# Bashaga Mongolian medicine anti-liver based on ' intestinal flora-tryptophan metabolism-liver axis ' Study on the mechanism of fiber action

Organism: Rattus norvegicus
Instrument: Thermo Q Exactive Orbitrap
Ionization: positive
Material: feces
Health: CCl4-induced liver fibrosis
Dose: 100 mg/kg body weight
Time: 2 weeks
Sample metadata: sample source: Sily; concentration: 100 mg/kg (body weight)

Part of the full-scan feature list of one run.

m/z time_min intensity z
218.1387 2.83 1.4e6 -
167.1179 2.83 1.4e6 -
262.1106 2.83 1.4e6 1
194.1176 2.83 1.2e6 -
313.1755 2.83 1.2e6 -
137.1073 2.83 1.1e6 -
216.1594 2.83 1.1e6 -
244.2018 2.83 1.1e6 -
253.1182 2.83 1.1e6 -
246.1446 2.83 9.8e5 -
240.0865 2.83 9.7e5 -
342.1544 2.83 9.4e5 -
221.1284 2.83 9.3e5 -
212.1029 2.83 9.0e5 -
242.1133 2.83 9.0e5 -
394.0427 2.83 8.9e5 -
298.1760 2.83 8.3e5 -
182.1178 2.83 7.9e5 -
277.0929 2.83 7.4e5 -
160.1442 2.83 7.2e5 -
169.0971 2.83 6.9e5 -
219.1339 2.83 6.8e5 -
270.1335 2.83 6.7e5 -
230.1023 2.83 6.6e5 -
256.1290 2.83 6.5e5 -
269.1131 2.83 5.6e5 -
312.1442 2.83 5.0e5 -
127.0391 2.83 4.6e5 -
182.0675 2.83 4.5e5 -
301.1395 2.83 4.5e5 -
316.1003 2.83 4.3e5 -
299.1242 2.83 4.2e5 -
117.9598 2.83 4.2e5 -
210.0762 2.83 4.1e5 -
142.0863 2.83 3.9e5 -
172.0968 2.83 3.8e5 -
147.1128 2.83 3.6e5 -
278.1597 2.83 3.2e5 -
111.0444 2.83 2.8e5 -
344.1813 2.83 2.7e5 -
274.1285 2.83 2.2e5 -
229.1183 2.86 1.4e6 -
194.0812 2.86 1.1e6 -
151.0615 2.86 9.6e5 -
240.1341 2.86 8.9e5 -
260.1492 2.86 7.1e5 -
253.0819 2.86 6.0e5 -
207.1128 2.86 5.4e5 -
300.1551 2.86 5.2e5 -
284.1604 2.86 5.1e5 -
296.1604 2.86 4.2e5 -
138.0914 2.86 3.4e5 -
355.1862 2.90 2.1e6 -
160.0758 2.90 2.0e6 -
217.1547 2.90 1.9e6 -
180.1019 2.90 1.9e6 -
214.1185 2.90 1.2e6 -
148.0394 2.90 1.2e6 -
183.1129 2.90 7.3e5 -
216.1343 2.90 5.9e5 -
128.0708 2.90 5.8e5 -
310.1760 2.90 5.0e5 -
244.1543 2.90 4.4e5 -
239.1025 2.90 3.9e5 -
354.2019 2.90 3.7e5 -
177.1023 2.90 3.3e5 -
153.0547 2.90 2.9e5 -
290.1709 2.90 2.6e5 -
285.1081 2.90 2.2e5 -
281.1496 2.93 2.1e6 1
111.9687 2.93 2.0e6 -
254.1385 2.93 1.9e6 -
251.1389 2.93 1.9e6 -
280.1655 2.93 1.8e6 -
225.1233 2.93 1.8e6 -
228.1342 2.93 1.6e6 -
253.1545 2.93 1.5e6 -
267.1338 2.93 1.5e6 -
234.1237 2.93 1.1e6 -
184.1081 2.93 1.0e6 -
252.1228 2.93 1.0e6 -
264.1341 2.93 9.6e5 -
181.1336 2.93 8.4e5 -
241.1182 2.93 8.2e5 -
241.1545 2.93 8.0e5 -
154.0863 2.93 7.3e5 -
266.1383 2.93 6.6e5 -
287.1600 2.93 6.6e5 -
238.1437 2.93 6.0e5 -
284.1492 2.93 5.9e5 -
272.1604 2.93 5.8e5 -
318.1655 2.93 5.6e5 -
323.1600 2.93 5.0e5 -
278.1498 2.93 4.9e5 -
228.1230 2.93 4.8e5 -
112.9671 2.93 4.6e5 -
353.1707 2.93 4.5e5 -
513.3068 2.93 4.5e5 -
288.1916 2.93 4.4e5 -
266.1499 2.93 4.4e5 -
332.1812 2.93 3.8e5 -
312.1916 2.93 3.8e5 -
282.1447 2.93 3.7e5 -
193.0972 2.93 3.7e5 -
254.1498 2.93 3.6e5 -
213.0870 2.93 3.6e5 -
294.1811 2.93 3.3e5 -
369.1653 2.93 3.3e5 -
281.1131 2.93 3.2e5 -
316.1866 2.93 3.2e5 -
263.1033 2.93 3.1e5 -
279.1011 2.93 3.0e5 -
235.1076 2.93 2.9e5 -
221.0920 2.93 2.8e5 -
307.1288 2.93 2.8e5 -
268.1655 2.93 2.7e5 -
337.1394 2.93 2.4e5 -
279.1339 2.97 1.3e6 -
200.0918 2.97 1.2e6 -
343.1862 2.97 1.1e6 -
208.1332 2.97 1.0e6 -
231.1451 2.97 7.3e5 -
110.5220 2.97 7.2e5 -
270.1447 2.97 6.7e5 -
295.1289 2.97 6.2e5 -
350.1706 2.97 5.7e5 -
259.1651 2.97 5.6e5 -
236.1279 2.97 4.6e5 -
346.1969 2.97 4.5e5 -
338.1706 2.97 4.4e5 -
284.1240 2.97 4.3e5 -
236.1030 2.97 4.1e5 -
154.0498 2.97 3.9e5 -
139.0754 2.97 3.6e5 -
212.1282 2.97 3.2e5 -
237.0870 2.97 3.2e5 -
339.1553 2.97 3.2e5 -
322.1759 2.97 3.0e5 -
382.1972 2.97 2.9e5 -
176.9595 2.97 2.7e5 -
158.9488 2.97 2.4e5 -
129.9791 2.97 2.2e5 -
340.1501 2.97 1.9e5 -
227.9953 3.00 8.3e5 -
260.1604 3.00 7.2e5 -
199.1442 3.00 6.7e5 -
360.2127 3.00 6.1e5 -
149.0598 3.00 5.4e5 -
180.0657 3.00 5.1e5 -
301.1757 3.00 5.0e5 -
206.1176 3.00 4.6e5 -
282.1812 3.00 3.6e5 -
192.1020 3.00 2.6e5 -
265.1546 3.04 1.6e6 -
202.1075 3.04 1.6e6 -
233.1495 3.04 1.2e6 -
118.0654 3.04 1.1e6 -
148.1121 3.04 7.5e5 -
314.2072 3.04 5.9e5 -
348.1555 3.04 5.1e5 -
362.1709 3.04 4.9e5 -
315.1661 3.04 4.9e5 -
242.1498 3.04 4.5e5 -
213.1597 3.04 4.0e5 -
274.2011 3.04 3.4e5 -
362.2072 3.04 3.3e5 -
366.2022 3.04 2.2e5 -
113.9598 3.04 2.1e5 -
257.1859 3.07 1.8e6 -
220.1544 3.07 1.7e6 -
171.9930 3.07 1.3e6 -
250.2013 3.07 1.3e6 -
339.1914 3.07 1.1e6 -
116.0709 3.07 9.9e5 -
184.0969 3.07 9.2e5 -
199.9754 3.07 8.9e5 -
140.0707 3.07 8.1e5 -
198.1126 3.07 8.0e5 -
216.1232 3.07 7.3e5 -
267.1702 3.07 7.1e5 -
218.0925 3.07 6.6e5 -
172.9564 3.07 6.6e5 -
255.1702 3.07 5.3e5 -
280.1544 3.07 5.2e5 -
293.1494 3.07 5.1e5 -
235.1441 3.07 4.5e5 -
291.1337 3.07 4.4e5 -
233.1285 3.07 4.3e5 -
337.1755 3.07 4.2e5 -
348.1917 3.07 4.2e5 -
219.1128 3.07 4.1e5 -
155.0704 3.07 4.1e5 -
302.2072 3.07 4.0e5 -
307.1652 3.07 3.8e5 -
286.1759 3.07 3.8e5 -
304.1864 3.07 3.7e5 -
340.1863 3.07 3.7e5 -
315.1913 3.07 3.4e5 -
366.1659 3.07 3.3e5 -
151.0755 3.07 3.2e5 -
391.1864 3.07 3.2e5 -
277.1551 3.07 3.0e5 -
325.1505 3.07 2.9e5 -
331.1653 3.07 2.9e5 -
292.1292 3.07 2.8e5 -
295.2015 3.07 2.6e5 -
215.0916 3.07 2.5e5 -
318.1450 3.07 2.2e5 -
174.9535 3.07 2.2e5 -
102.0918 3.07 1.9e5 -
237.1597 3.11 2.2e6 -
110.5221 3.11 1.1e6 -
281.1859 3.11 8.3e5 -
254.1023 3.11 8.0e5 -
327.1913 3.11 6.5e5 -
156.1020 3.11 4.3e5 -
183.0765 3.11 3.8e5 -
296.1967 3.11 3.6e5 -
222.1489 3.11 3.6e5 -
374.2283 3.11 3.3e5 -
167.9986 3.11 3.2e5 -
357.2131 3.11 2.9e5 -
363.1911 3.11 2.8e5 -
291.1703 3.11 2.2e5 -
358.1969 3.11 2.0e5 -
294.1701 3.11 1.7e5 -
205.0972 3.15 2.0e6 -
165.9830 3.15 1.8e6 -
311.1600 3.15 1.7e6 -
172.5202 3.15 1.4e6 -
190.0500 3.15 1.1e6 -
313.1394 3.15 7.3e5 -
555.3179 3.15 7.2e5 -
146.1176 3.15 6.5e5 -
307.9851 3.15 6.4e5 -
178.9908 3.15 6.0e5 -
381.2272 3.15 5.0e5 -
328.2231 3.15 5.0e5 -
183.1017 3.15 5.0e5 -
236.0554 3.15 4.7e5 -
249.1232 3.15 4.7e5 -
305.1496 3.15 4.4e5 -
288.1806 3.15 4.4e5 -
301.1504 3.15 4.4e5 -
264.1593 3.15 4.3e5 -
285.1807 3.15 3.4e5 -
296.1500 3.15 3.1e5 -
351.1916 3.15 2.9e5 -
191.1180 3.15 2.6e5 -
252.1596 3.15 2.6e5 -
338.2072 3.15 2.3e5 -
167.0128 3.15 2.2e5 -
154.9967 3.15 1.9e5 -
230.0482 3.18 2.0e6 -
385.1756 3.18 1.9e6 -
319.1652 3.18 1.5e6 -
335.1600 3.18 1.1e6 -
248.1492 3.18 1.1e6 -
249.1596 3.18 8.3e5 -
311.1960 3.18 8.2e5 -
321.1807 3.18 6.2e5 -
100.5105 3.18 4.3e5 -
150.0551 3.18 2.9e5 -
227.1754 3.18 2.0e5 -
197.1285 3.22 1.9e6 -
234.1237 3.22 1.4e6 -
260.1030 3.22 6.5e5 -
457.1965 3.22 5.3e5 -
134.0966 3.22 5.3e5 -
280.0815 3.22 2.4e5 -
180.1020 3.25 1.7e6 -
223.1077 3.25 1.2e6 -
266.1750 3.25 3.9e5 -
321.1444 3.25 3.3e5 -
124.0871 3.29 1.6e6 -
286.1437 3.29 1.2e6 -
263.1387 3.29 8.2e5 -
333.1806 3.29 6.4e5 -
247.1076 3.29 6.4e5 -
285.1234 3.29 4.6e5 -
245.1859 3.33 1.8e6 -
349.1757 3.33 1.0e6 1
432.2800 3.33 9.7e5 -
164.0706 3.33 9.4e5 -
247.1440 3.33 8.7e5 -
377.1454 3.33 8.1e5 -
308.2430 3.33 7.6e5 -
315.1670 3.33 7.5e5 -
251.1753 3.33 6.3e5 -
405.8063 3.33 5.5e5 -
304.2117 3.33 5.3e5 -
330.2385 3.33 5.3e5 -
355.2226 3.33 3.9e5 -
498.2809 3.33 3.7e5 -
236.1645 3.33 3.6e5 -
313.1625 3.33 3.3e5 -
308.1857 3.33 2.7e5 -
312.1914 3.33 2.0e5 -
134.0601 3.36 2.0e6 -
161.0472 3.36 1.6e6 -
194.1177 3.36 9.4e5 -
144.0445 3.36 8.6e5 -
116.0498 3.36 5.0e5 -
122.0603 3.36 2.0e5 -
231.1127 3.40 1.7e6 1
461.2280 3.40 1.4e6 -
230.0424 3.40 1.4e6 -
459.2123 3.40 1.2e6 -
138.0550 3.40 9.8e5 -
322.2011 3.40 9.6e5 -
158.0965 3.40 8.1e5 -
279.1702 3.40 7.8e5 -
520.3326 3.40 6.7e5 -
476.3067 3.40 6.2e5 -
244.0967 3.40 6.1e5 -
148.0393 3.40 6.0e5 -
248.1644 3.40 5.7e5 -
343.0247 3.40 5.1e5 -
283.2013 3.40 3.7e5 -
342.2022 3.40 3.3e5 -
323.1964 3.40 2.7e5 -
301.0109 3.40 2.6e5 -
289.1183 3.40 2.5e5 -
152.9950 3.43 2.1e6 -
232.1907 3.43 1.2e6 -
114.0917 3.43 9.7e5 -
225.1484 3.43 9.5e5 -
131.1563 3.43 8.5e5 -
207.1380 3.43 7.7e5 -
222.0760 3.43 7.6e5 -
178.0500 3.43 4.9e5 -
172.1697 3.43 4.5e5 -
316.2118 3.43 4.2e5 -
161.1325 3.43 4.2e5 -
344.2540 3.43 3.9e5 -
375.1912 3.43 3.8e5 -
288.1705 3.43 3.5e5 -
336.1913 3.43 3.0e5 -
482.2861 3.43 2.7e5 -
243.1584 3.43 2.7e5 -
111.5220 3.43 2.7e5 -
308.2220 3.43 2.6e5 -
338.1959 3.43 2.5e5 -
243.1226 3.47 8.6e5 -
283.1152 3.47 3.9e5 -
176.0706 3.47 2.2e5 -
181.1223 3.51 1.8e6 -
177.1275 3.51 1.6e6 -
267.1203 3.51 1.6e6 -
475.3240 3.51 1.4e6 -
462.2880 3.51 1.2e6 -
299.0575 3.51 8.7e5 -
245.1383 3.51 8.6e5 -
150.0584 3.51 8.0e5 -
366.2362 3.51 7.9e5 -
180.9898 3.51 7.9e5 -
195.9935 3.51 7.2e5 -
384.1466 3.51 6.8e5 -
229.1435 3.51 6.8e5 -
217.1587 3.51 6.1e5 -
197.0809 3.51 5.9e5 -
109.5220 3.51 5.9e5 -
366.2848 3.51 5.7e5 -
183.9888 3.51 5.3e5 -
254.0480 3.51 4.9e5 -
217.9899 3.51 4.7e5 -
367.1311 3.51 4.6e5 -
199.9879 3.51 4.5e5 -
269.1371 3.51 4.5e5 -
174.0550 3.51 3.0e5 -
405.2248 3.51 2.8e5 -
304.1906 3.51 2.5e5 -
259.0164 3.51 2.3e5 -
475.3390 3.54 3.8e5 -
484.3016 3.58 5.5e5 -
121.0287 3.58 1.9e5 -
109.0228 3.61 2.2e6 -
468.3067 3.61 2.1e6 1
302.5645 3.61 1.8e6 3
133.1013 3.61 1.6e6 -
480.3034 3.61 1.6e6 -
367.2191 3.61 1.3e6 -
324.0888 3.61 1.0e6 -
250.1800 3.61 9.8e5 -
225.1121 3.61 9.6e5 -
216.2323 3.61 8.5e5 -
340.5936 3.61 8.3e5 -
147.1168 3.61 7.2e5 -
227.1641 3.61 6.8e5 -
225.1232 3.61 6.1e5 -
221.0808 3.61 5.6e5 -
307.1651 3.61 5.4e5 -
256.1178 3.61 5.4e5 -
223.1328 3.61 4.6e5 -
289.1545 3.61 2.7e5 -
123.0405 3.61 2.5e5 -
268.1541 3.61 1.8e5 -
209.1536 3.65 7.4e5 -
151.1118 3.65 6.6e5 -
611.3429 3.65 6.2e5 1
